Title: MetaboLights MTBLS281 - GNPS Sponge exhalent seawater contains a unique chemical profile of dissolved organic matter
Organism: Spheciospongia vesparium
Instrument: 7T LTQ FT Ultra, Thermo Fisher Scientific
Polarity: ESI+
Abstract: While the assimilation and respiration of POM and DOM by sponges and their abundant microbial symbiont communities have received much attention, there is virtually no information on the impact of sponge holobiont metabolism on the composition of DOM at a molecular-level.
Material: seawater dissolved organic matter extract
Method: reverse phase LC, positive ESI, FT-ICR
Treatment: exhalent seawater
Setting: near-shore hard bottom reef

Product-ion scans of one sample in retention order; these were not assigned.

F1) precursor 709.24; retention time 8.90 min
> 699.354 69
> 692.165 204
> 691.211 1000
> 690.415 209
> 687.193 51
> 678.065 47
> 677.533 44
> 673.629 100
> 673.033 166
> 665.163 220
> 664.247 51
> 647.325 68
> 640.891 43
> 636.337 50
> 629.730 56
> 611.207 62
> 593.907 56
> 317.383 46

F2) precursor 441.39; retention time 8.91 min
> 432.366 103
> 431.681 61
> 424.167 643
> 423.116 1000
> 413.148 49
> 409.039 52
> 406.100 47
> 405.302 210
> 404.737 53
> 398.085 179
> 397.137 129
> 396.115 64
> 395.059 132
> 381.033 51
> 379.219 76
> 377.144 41
> 360.223 41
> 256.095 56

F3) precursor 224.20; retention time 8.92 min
> 207.150 87
> 206.028 686
> 205.189 28
> 196.149 64
> 192.080 29
> 183.072 34
> 182.202 71
> 179.963 37
> 178.165 69
> 166.218 31
> 164.905 94
> 164.057 64
> 152.074 36
> 149.950 127
> 132.139 36
> 130.020 800
> 128.003 1000
> 116.026 38

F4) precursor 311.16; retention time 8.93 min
> 311.163 304
> 302.090 36
> 294.090 581
> 292.989 588
> 283.079 58
> 278.827 56
> 275.015 86
> 269.129 152
> 267.093 121
> 266.006 36
> 265.060 122
> 251.079 96
> 247.131 29
> 227.025 1000
> 209.126 66
> 196.132 37
> 179.190 31
> 149.143 29

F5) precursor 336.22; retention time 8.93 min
> 327.694 34
> 327.034 42
> 319.074 228
> 318.056 1000
> 308.185 67
> 304.128 51
> 301.025 30
> 300.138 171
> 293.191 32
> 292.226 147
> 290.986 70
> 290.157 132
> 276.236 55
> 274.151 78
> 272.175 42
> 246.182 31
> 236.215 30
> 220.245 31

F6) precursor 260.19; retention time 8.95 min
> 245.029 32
> 242.987 84
> 242.084 293
> 241.216 24
> 232.147 36
> 218.137 467
> 217.044 23
> 216.215 49
> 215.061 47
> 214.168 45
> 201.040 21
> 200.107 45
> 156.082 1000
> 127.960 83
> 125.053 26
> 114.045 24

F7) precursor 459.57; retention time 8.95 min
> 450.504 64
> 443.146 59
> 442.157 812
> 441.019 1000
> 432.229 52
> 431.182 46
> 427.058 49
> 425.127 101
> 424.062 153
> 423.221 104
> 416.238 106
> 415.154 67
> 414.178 99
> 413.069 132
> 399.151 52
> 398.248 57
> 396.193 51
> 380.219 66

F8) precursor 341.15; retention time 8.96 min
> 324.097 221
> 323.079 695
> 322.205 216
> 313.142 59
> 311.263 34
> 309.267 40
> 305.099 72
> 298.242 58
> 297.047 92
> 296.092 1000
> 294.847 84
> 282.129 29
> 281.112 89
> 280.117 37
> 266.214 28
> 242.142 30
> 239.116 31
> 99.978 335

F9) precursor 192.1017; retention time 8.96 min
> 178.025 41
> 176.963 85
> 175.091 115
> 174.046 1000
> 164.047 208
> 162.050 99
> 150.883 103
> 150.022 256
> 149.198 64
> 148.025 90
> 147.116 50
> 145.960 95
> 138.147 38
> 136.033 60
> 132.120 68
> 122.079 36
> 118.962 405
> 94.020 52

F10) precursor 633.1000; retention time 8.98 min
> 624.160 71
> 623.409 99
> 616.232 121
> 615.208 1000
> 614.402 524
> 611.921 77
> 598.134 71
> 597.142 192
> 589.333 177
> 588.302 133
> 587.161 54
> 578.919 76
> 578.173 50
> 572.074 49
> 571.276 103
> 555.030 66
> 553.189 88
> 551.113 55

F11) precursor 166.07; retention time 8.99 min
> 149.157 530
> 147.963 966
> 139.053 56
> 138.038 856
> 137.085 171
> 136.024 129
> 133.913 146
> 124.958 579
> 123.960 1000
> 123.083 62
> 122.080 105
> 121.019 158
> 110.055 52
> 108.039 34
> 94.099 44
> 68.902 35
> 58.006 57
> 54.996 37

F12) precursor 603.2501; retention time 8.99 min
> 593.960 159
> 586.109 407
> 585.164 1000
> 584.277 142
> 581.303 91
> 575.014 46
> 571.259 56
> 567.977 97
> 567.138 219
> 560.251 109
> 559.174 159
> 558.233 97
> 557.232 50
> 549.006 76
> 541.381 60
> 531.069 44
> 523.137 106
> 422.146 68

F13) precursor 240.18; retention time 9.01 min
> 223.068 1000
> 222.013 245
> 212.137 41
> 207.998 23
> 205.124 23
> 195.119 21
> 194.075 31
> 180.105 64
> 166.059 62
> 163.171 22
> 103.022 37

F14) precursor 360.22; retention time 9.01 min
> 343.057 382
> 342.141 1000
> 341.216 53
> 332.221 57
> 328.172 54
> 325.022 98
> 324.272 160
> 317.205 82
> 316.216 235
> 315.222 81
> 314.186 262
> 301.164 65
> 300.063 87
> 298.122 104
> 286.166 70
> 262.294 54
> 216.095 92
> 188.147 64

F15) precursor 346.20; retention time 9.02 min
> 329.053 377
> 328.107 1000
> 318.129 71
> 314.086 53
> 310.969 68
> 310.188 126
> 303.198 56
> 302.100 118
> 301.242 100
> 300.156 206
> 286.161 56
> 284.214 62
> 282.075 56
> 274.128 53
> 273.146 44
> 260.141 72
> 231.120 41
> 216.087 69

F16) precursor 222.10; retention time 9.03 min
> 205.187 29
> 204.051 1000
> 203.063 102
> 194.090 39
> 190.197 30
> 179.922 122
> 178.115 49
> 176.063 60
> 163.130 50
> 161.937 44
> 147.972 984
> 146.917 29
> 144.082 69
> 130.000 311
> 116.036 201
> 102.044 58
> 97.983 93
> 87.907 194

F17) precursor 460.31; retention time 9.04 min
> 450.753 70
> 443.025 468
> 442.116 729
> 441.225 74
> 428.062 47
> 424.983 172
> 424.220 150
> 417.224 47
> 416.152 111
> 415.224 1000
> 414.163 59
> 406.985 41
> 401.280 48
> 400.206 41
> 399.195 50
> 396.906 46
> 380.212 94
> 177.074 37

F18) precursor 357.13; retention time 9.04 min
> 348.314 39
> 340.135 124
> 339.143 520
> 338.138 184
> 325.954 28
> 321.009 50
> 314.127 30
> 313.142 45
> 312.149 53
> 311.079 60
> 310.080 39
> 298.018 31
> 296.147 38
> 294.177 28
> 222.087 57
> 174.091 1000
> 160.052 77
> 156.197 27

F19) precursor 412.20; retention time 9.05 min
> 403.113 41
> 395.025 200
> 394.102 764
> 393.196 39
> 384.110 46
> 380.186 87
> 377.231 82
> 376.085 87
> 368.220 147
> 367.189 57
> 366.154 59
> 353.121 41
> 352.050 43
> 350.336 56
> 335.060 1000
> 307.153 39
> 251.018 182
> 191.120 145

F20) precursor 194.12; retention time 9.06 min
> 177.008 20
> 175.944 1000
> 166.061 96
> 152.955 22
> 151.986 25
> 148.020 318

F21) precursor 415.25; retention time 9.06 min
> 405.988 127
> 398.150 390
> 397.085 1000
> 388.183 51
> 387.259 65
> 383.044 68
> 380.037 73
> 379.117 173
> 371.100 165
> 370.309 95
> 369.099 126
> 355.133 65
> 354.223 48
> 327.254 44
> 326.089 43
> 287.180 45
> 177.120 50
> 133.020 80

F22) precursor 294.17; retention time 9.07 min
> 285.193 62
> 277.004 133
> 276.172 1000
> 275.183 74
> 266.260 50
> 264.207 48
> 262.134 35
> 258.086 79
> 252.016 338
> 250.219 99
> 249.097 35
> 248.103 159
> 234.103 56
> 207.949 36
> 174.185 169
> 161.060 72
> 156.092 63
> 118.899 71

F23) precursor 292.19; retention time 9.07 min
> 292.192 239
> 275.066 125
> 274.076 1000
> 273.142 55
> 264.082 58
> 260.170 56
> 256.109 110
> 250.158 68
> 249.103 33
> 248.123 115
> 247.032 36
> 246.131 167
> 234.196 45
> 232.124 69
> 218.177 34
> 217.184 54
> 216.201 48
> 204.003 63

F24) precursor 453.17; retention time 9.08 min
> 436.146 222
> 435.125 1000
> 434.222 195
> 425.163 250
> 418.197 98
> 417.060 110
> 410.339 42
> 409.131 96
> 408.216 285
> 407.142 207
> 406.209 32
> 394.181 42
> 393.207 25
> 391.267 38
> 390.220 94
> 389.217 41
> 338.050 291
> 321.149 65

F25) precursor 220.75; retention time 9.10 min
> 204.093 69
> 203.042 900
> 202.087 1000
> 193.209 98
> 192.067 159
> 188.995 52
> 185.121 50
> 179.072 94
> 178.010 200
> 177.050 130
> 175.921 89
> 175.108 142
> 173.977 196
> 163.976 91
> 163.154 62
> 162.032 97
> 161.029 92
> 160.025 92

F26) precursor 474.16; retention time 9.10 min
> 474.165 101
> 457.199 375
> 456.169 1000
> 455.252 536
> 446.203 46
> 443.202 42
> 438.876 245
> 437.882 80
> 437.187 85
> 431.195 63
> 430.190 208
> 429.062 187
> 428.122 109
> 420.966 44
> 414.166 73
> 413.082 46
> 412.161 94
> 410.940 79

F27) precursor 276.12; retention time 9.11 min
> 259.066 217
> 258.057 1000
> 257.206 99
> 248.167 121
> 245.863 53
> 244.037 105
> 240.302 51
> 234.109 122
> 232.015 222
> 231.145 59
> 230.056 199
> 220.247 50
> 218.018 43
> 216.124 292
> 208.238 50
> 204.086 60
> 176.147 78
> 173.102 45

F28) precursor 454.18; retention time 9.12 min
> 437.102 141
> 436.119 932
> 435.141 1000
> 426.207 165
> 425.215 383
> 419.099 72
> 418.157 180
> 417.069 65
> 410.132 47
> 409.226 232
> 408.141 448
> 407.189 209
> 391.144 67
> 390.152 142
> 339.112 193
> 338.117 522
> 322.133 39
> 321.167 108

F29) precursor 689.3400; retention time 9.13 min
> 679.517 62
> 671.949 200
> 671.159 1000
> 670.457 161
> 661.071 95
> 657.047 75
> 653.848 93
> 653.047 284
> 645.199 271
> 644.303 73
> 643.195 155
> 628.639 123
> 627.205 127
> 625.023 88
> 609.171 78
> 590.676 67
> 566.748 59
> 544.470 64

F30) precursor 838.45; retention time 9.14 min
> 829.688 102
> 821.307 68
> 820.198 1000
> 816.164 115
> 802.192 283
> 798.343 85
> 795.311 69
> 794.206 217
> 792.320 76
> 777.190 108
> 766.140 68
> 758.395 85
> 719.559 67
> 665.668 75
> 626.277 474
> 623.263 821
> 552.998 88
> 411.146 438

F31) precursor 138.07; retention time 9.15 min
> 120.951 360
> 119.983 319
> 116.987 61
> 111.067 125
> 109.977 381
> 108.882 21
> 96.900 282
> 95.907 1000
> 95.059 160
> 83.978 85
> 81.984 86

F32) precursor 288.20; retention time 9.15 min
> 271.113 488
> 270.084 1000
> 260.192 92
> 255.978 64
> 253.137 55
> 252.102 162
> 246.119 81
> 244.206 225
> 243.153 64
> 242.147 142
> 228.055 141
> 226.103 51
> 217.990 98
> 216.109 73
> 214.095 116
> 202.106 45
> 188.135 104
> 150.080 310

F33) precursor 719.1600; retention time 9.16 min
> 704.585 48
> 702.171 60
> 701.099 1000
> 700.177 281
> 697.283 43
> 691.059 42
> 688.577 73
> 684.055 52
> 683.150 98
> 682.219 82
> 675.078 226
> 665.624 47
> 664.999 85
> 661.510 46
> 656.626 63
> 622.960 71
> 620.308 74
> 619.159 48

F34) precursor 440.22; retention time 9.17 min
> 423.158 393
> 422.129 1000
> 421.325 137
> 411.217 145
> 410.124 691
> 405.122 122
> 404.080 156
> 396.178 217
> 378.199 164
> 335.167 136
> 334.139 661
> 276.113 348
> 263.111 120
> 262.136 234
> 248.135 146
> 244.227 103
> 220.112 348
> 178.081 99

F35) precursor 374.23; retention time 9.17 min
> 365.682 71
> 357.118 410
> 356.216 1000
> 355.127 175
> 346.151 72
> 342.166 44
> 338.956 87
> 338.169 135
> 331.148 150
> 330.234 357
> 329.152 106
> 328.165 123
> 316.273 80
> 314.263 101
> 313.201 56
> 312.133 135
> 310.220 58
> 286.136 61

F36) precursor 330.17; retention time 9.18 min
> 313.110 103
> 312.147 1000
> 294.183 81
> 286.106 25
> 284.045 47
> 270.121 167
> 268.218 24

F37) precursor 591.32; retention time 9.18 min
> 582.354 55
> 581.594 86
> 574.122 444
> 573.123 1000
> 572.419 73
> 571.866 39
> 570.996 52
> 563.291 59
> 559.152 107
> 555.862 41
> 555.047 201
> 547.162 118
> 546.044 56
> 544.943 40
> 538.010 44
> 529.142 56
> 343.124 52
> 230.077 110

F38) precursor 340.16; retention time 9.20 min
> 323.075 71
> 322.145 445
> 321.307 33
> 304.028 44
> 297.142 24
> 296.236 40
> 295.170 32
> 294.169 56
> 281.211 36
> 280.129 566
> 278.278 24
> 264.275 27
> 251.011 28
> 250.145 1000
> 209.105 40
> 208.066 907
> 163.016 48

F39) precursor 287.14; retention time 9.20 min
> 270.113 1000
> 269.091 205
> 268.237 29
> 259.179 30
> 251.064 24
> 245.258 26
> 243.102 199
> 241.008 55
> 226.053 34
> 214.086 23

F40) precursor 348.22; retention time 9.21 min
> 339.756 39
> 331.083 314
> 330.199 1000
> 320.088 92
> 316.214 233
> 312.172 111
> 304.142 134
> 303.077 64
> 302.183 209
> 298.190 98
> 288.251 112
> 287.135 45
> 286.135 85
> 285.114 39
> 284.233 42
> 274.217 54
> 270.275 49
> 260.317 42

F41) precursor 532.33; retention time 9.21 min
> 523.092 25
> 515.069 191
> 514.136 319
> 496.920 71
> 496.074 42
> 488.103 48
> 487.047 27
> 479.025 22
> 478.351 23
> 472.333 29
> 431.273 92
> 430.308 299
> 414.304 24
> 401.322 54
> 400.246 250
> 396.330 25
> 371.307 221
> 370.271 1000

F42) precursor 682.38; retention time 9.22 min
> 673.318 60
> 665.701 72
> 665.097 348
> 664.154 1000
> 659.960 58
> 655.193 82
> 654.359 61
> 649.915 66
> 647.073 147
> 645.969 75
> 638.948 55
> 638.145 116
> 637.004 86
> 636.350 100
> 610.241 49
> 601.966 52
> 595.007 53
> 567.128 56

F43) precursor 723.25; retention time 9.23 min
> 713.784 38
> 706.098 101
> 705.146 1000
> 704.186 113
> 699.948 54
> 687.299 103
> 686.711 96
> 679.219 176
> 673.191 35
> 669.091 62
> 661.121 73
> 644.421 38
> 643.172 48
> 625.244 48
> 611.420 36
> 590.737 34
> 519.176 34
> 446.209 47

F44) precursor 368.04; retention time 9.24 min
> 359.070 49
> 351.048 265
> 350.085 1000
> 349.107 382
> 340.277 64
> 339.234 51
> 336.065 56
> 335.224 50
> 333.058 84
> 332.226 80
> 324.181 139
> 323.204 107
> 322.058 125
> 321.160 72
> 306.147 74
> 305.224 54
> 296.240 43
> 233.135 43

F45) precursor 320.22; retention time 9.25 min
> 310.908 70
> 303.029 150
> 302.164 1000
> 292.029 74
> 288.022 62
> 284.267 87
> 278.043 40
> 276.141 159
> 274.190 125
> 261.047 35
> 260.140 103
> 258.180 47
> 256.095 38
> 250.160 37
> 248.273 41
> 246.058 34
> 228.053 35
> 164.197 32

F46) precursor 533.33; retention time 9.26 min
> 524.598 87
> 523.790 90
> 516.077 393
> 515.214 1000
> 498.081 181
> 497.191 159
> 490.163 86
> 489.147 128
> 487.315 88
> 472.164 98
> 471.204 81
> 431.284 295
> 430.235 282
> 401.239 170
> 400.313 270
> 372.291 100
> 371.298 738
> 370.325 848

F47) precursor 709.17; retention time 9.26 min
> 699.903 92
> 692.153 98
> 691.116 1000
> 690.181 235
> 687.219 50
> 686.536 46
> 677.422 55
> 674.035 81
> 673.267 201
> 672.420 70
> 665.831 49
> 665.032 196
> 664.290 110
> 662.907 65
> 656.431 53
> 655.217 77
> 646.789 122
> 500.207 53

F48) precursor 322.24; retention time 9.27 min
> 313.256 79
> 305.153 146
> 304.199 1000
> 303.676 37
> 294.068 94
> 286.204 108
> 279.957 43
> 278.133 108
> 277.147 47
> 276.131 252
> 262.205 183
> 260.285 67
> 252.043 38
> 250.124 37
> 248.010 46
> 236.152 44
> 235.173 38
> 220.091 36

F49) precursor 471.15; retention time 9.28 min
> 462.469 80
> 454.206 221
> 453.112 1000
> 452.177 611
> 443.139 50
> 439.140 63
> 435.887 77
> 435.024 149
> 434.075 88
> 427.111 136
> 426.212 158
> 425.081 84
> 424.275 52
> 417.171 58
> 408.970 59
> 408.294 54
> 399.054 49
> 391.070 55

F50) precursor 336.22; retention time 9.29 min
> 319.150 201
> 318.110 1000
> 308.199 28
> 307.064 172
> 301.211 51
> 300.263 114
> 294.156 22
> 293.073 23
> 292.167 77
> 291.135 37
> 290.173 93
> 276.945 27
> 276.153 55
> 275.141 21
> 274.179 44
> 272.135 59
> 271.217 21
> 261.215 41

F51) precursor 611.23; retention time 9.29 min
> 602.209 47
> 601.605 33
> 594.182 224
> 593.119 1000
> 592.291 129
> 589.156 32
> 580.490 47
> 579.150 64
> 575.978 44
> 575.073 131
> 574.409 50
> 567.055 115
> 565.988 49
> 565.091 55
> 557.190 60
> 551.999 41
> 538.168 41
> 531.180 76

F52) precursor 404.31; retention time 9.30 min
> 387.183 348
> 386.238 1000
> 376.179 62
> 372.193 70
> 369.124 70
> 368.285 132
> 360.103 174
> 359.183 50
> 358.161 104
> 344.272 55
> 343.206 46
> 342.165 70
> 341.227 43
> 325.221 51
> 283.164 59
> 245.041 43
> 227.192 67
> 193.037 45

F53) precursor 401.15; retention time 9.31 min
> 384.115 242
> 383.130 1000
> 382.315 111
> 373.103 47
> 369.064 43
> 365.932 89
> 365.075 164
> 358.278 57
> 357.083 205
> 356.206 102
> 355.128 117
> 354.349 53
> 347.099 54
> 342.184 60
> 341.016 55
> 339.120 78
> 338.183 73
> 297.037 44

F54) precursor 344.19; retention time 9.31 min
> 327.038 333
> 326.075 1000
> 325.145 74
> 316.200 47
> 312.203 55
> 309.086 69
> 308.204 55
> 302.270 41
> 300.186 169
> 299.098 68
> 298.158 121
> 284.131 67
> 282.104 66
> 280.196 36
> 264.176 37
> 262.191 40
> 243.027 164
> 148.010 824

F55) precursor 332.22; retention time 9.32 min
> 323.262 81
> 322.669 47
> 315.176 205
> 314.112 1000
> 304.297 109
> 297.053 96
> 296.175 124
> 290.041 47
> 288.095 189
> 287.039 73
> 286.059 177
> 274.175 107
> 272.151 111
> 270.181 63
> 262.179 69
> 260.146 47
> 258.245 47
> 246.228 57

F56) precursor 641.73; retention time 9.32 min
> 632.861 52
> 624.815 56
> 624.148 702
> 623.184 1000
> 622.625 87
> 610.433 47
> 609.228 74
> 607.182 57
> 606.070 141
> 605.089 134
> 598.181 105
> 597.169 207
> 596.152 57
> 590.995 49
> 580.159 50
> 579.295 71
> 554.115 55
> 488.294 39

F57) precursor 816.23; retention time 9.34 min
> 807.051 112
> 798.263 1000
> 797.385 376
> 792.819 120
> 785.102 156
> 783.991 169
> 782.576 118
> 781.039 120
> 780.460 134
> 779.907 340
> 772.191 453
> 771.233 262
> 762.210 145
> 761.473 134
> 700.134 220
> 625.896 162
> 572.714 95
> 348.007 105

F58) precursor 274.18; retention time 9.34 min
> 264.891 87
> 256.997 232
> 256.044 1000
> 246.041 120
> 243.891 77
> 242.009 57
> 238.977 50
> 232.192 100
> 231.190 60
> 230.139 179
> 229.129 45
> 228.158 187
> 216.057 61
> 215.175 66
> 214.180 112
> 202.106 44
> 200.025 57
> 127.988 67

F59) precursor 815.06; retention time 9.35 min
> 798.070 192
> 797.098 982
> 796.191 1000
> 792.636 228
> 783.395 156
> 779.775 209
> 779.109 236
> 778.414 150
> 771.171 282
> 770.141 391
> 760.190 205
> 759.160 148
> 753.024 207
> 752.163 158
> 681.915 135
> 652.299 252
> 569.355 171
> 454.341 125

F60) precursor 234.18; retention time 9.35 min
> 224.924 40
> 219.110 38
> 217.104 131
> 216.016 1000
> 205.978 101
> 198.029 83
> 191.997 156
> 190.032 128
> 188.176 162
> 178.073 59
> 176.165 399
> 174.199 154
> 164.014 240
> 160.070 70
> 149.999 51
> 148.066 37
> 134.979 43
> 134.082 59
